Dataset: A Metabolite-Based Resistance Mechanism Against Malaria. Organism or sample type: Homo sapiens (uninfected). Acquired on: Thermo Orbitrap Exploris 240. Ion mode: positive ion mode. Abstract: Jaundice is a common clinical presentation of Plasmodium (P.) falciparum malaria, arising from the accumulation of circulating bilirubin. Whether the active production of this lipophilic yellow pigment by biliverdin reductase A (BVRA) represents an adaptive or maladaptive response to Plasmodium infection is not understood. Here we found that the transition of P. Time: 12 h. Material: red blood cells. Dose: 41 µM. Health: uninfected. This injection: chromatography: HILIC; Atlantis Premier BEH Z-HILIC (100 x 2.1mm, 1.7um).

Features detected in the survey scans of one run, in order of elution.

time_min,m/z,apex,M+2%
1.52,803.2965,8.0e4,-
1.52,223.9432,6.2e4,-
1.54,97.0394,6.5e5,-
1.54,168.1228,4.0e5,-
1.54,157.0347,3.9e5,-
1.54,286.2009,3.7e5,-
1.54,189.0520,3.0e5,-
1.54,139.1228,2.6e5,-
1.54,272.1853,1.6e5,-
1.54,450.3204,1.0e5,-
1.54,363.1540,1.0e5,-
1.54,617.2044,9.2e4,-
1.54,675.2121,8.8e4,-
1.54,77.2441,8.4e4,-
1.54,144.0653,7.3e4,-
1.54,226.1799,5.9e4,-
1.55,692.1943,6.5e5,-
1.55,124.0584,6.3e5,-
1.55,302.1018,5.4e5,-
1.55,466.3284,5.2e5,-
1.55,173.0782,4.7e5,-
1.55,218.2111,4.6e5,-
1.55,482.3595,4.1e5,-
1.55,520.3394,4.0e5,-
1.55,738.2233,3.8e5,-
1.55,510.3545,3.8e5,-
1.55,480.3441,3.4e5,-
1.55,120.0476,3.1e5,-
1.55,482.3230,3.1e5,-
1.55,331.1285,2.5e5,-
1.55,452.3127,2.4e5,-
1.55,697.1887,2.0e5,-
1.55,377.1336,2.0e5,-
1.55,316.2114,1.8e5,-
1.55,198.0758,1.8e5,-
1.55,379.1494,1.7e5,-
1.55,494.3233,1.5e5,-
1.55,633.2542,1.5e5,-
1.55,518.3219,1.4e5,-
1.55,62.0183,1.4e5,-
1.55,407.1443,1.3e5,-
1.55,243.2064,1.0e5,-
1.55,227.1751,1.0e5,-
1.55,219.1740,1.0e5,-
1.55,528.3924,9.7e4,-
1.55,89.0707,8.3e4,-
1.55,519.3260,8.3e4,-
1.55,655.2071,8.0e4,-
1.55,720.2342,7.2e4,-
1.55,288.2529,6.5e4,-
1.55,318.2272,6.1e4,-
1.55,544.2281,5.9e4,-
1.55,215.1248,5.6e4,-
1.57,487.3517,2.3e5,-
1.57,194.1172,1.7e5,-
1.57,706.2186,1.6e5,-
1.57,468.3440,1.3e5,-
1.57,125.1071,9.6e4,-
1.57,682.1679,7.9e4,-
1.57,94.0319,7.5e4,-
1.57,661.1735,7.3e4,-
1.57,222.1486,5.8e4,-
1.57,298.2737,5.4e4,-
1.58,128.1432,2.9e5,-
1.58,186.9807,1.2e5,-
1.58,674.1344,1.0e5,-
1.58,660.2127,9.0e4,-
1.58,620.1875,7.1e4,-
1.58,659.2090,6.9e4,-
1.60,168.0653,4.1e5,-
1.60,180.1381,2.3e5,-
1.60,184.1694,2.1e5,-
1.60,319.1220,9.6e4,-
1.61,346.2220,5.9e4,-
1.63,651.1446,2.1e5,-
1.63,146.1538,1.9e5,-
1.63,176.1279,6.0e4,-
1.63,306.1479,5.8e4,-
1.63,223.1075,5.4e4,-
1.64,293.1493,1.2e5,-
1.64,653.1402,9.2e4,-
1.66,121.0395,1.8e5,-
1.66,169.0686,1.6e5,-
1.66,334.2220,6.6e4,-
1.68,194.1173,1.8e5,-
1.68,402.2329,5.6e4,-
1.68,256.1111,5.6e4,-
1.71,188.1643,8.6e4,-
1.71,835.2856,6.0e4,-
1.72,80.0244,4.5e5,-
1.74,102.1275,4.1e5,-
1.74,184.9853,2.6e5,-
1.78,88.1119,8.5e4,-
1.80,358.2067,6.7e4,-
1.82,783.2337,2.6e5,-
1.82,212.0722,1.5e5,-
1.83,118.1225,9.2e4,-
1.85,293.1492,8.7e4,-
1.85,190.0472,6.1e4,-
1.86,784.2370,1.5e5,-
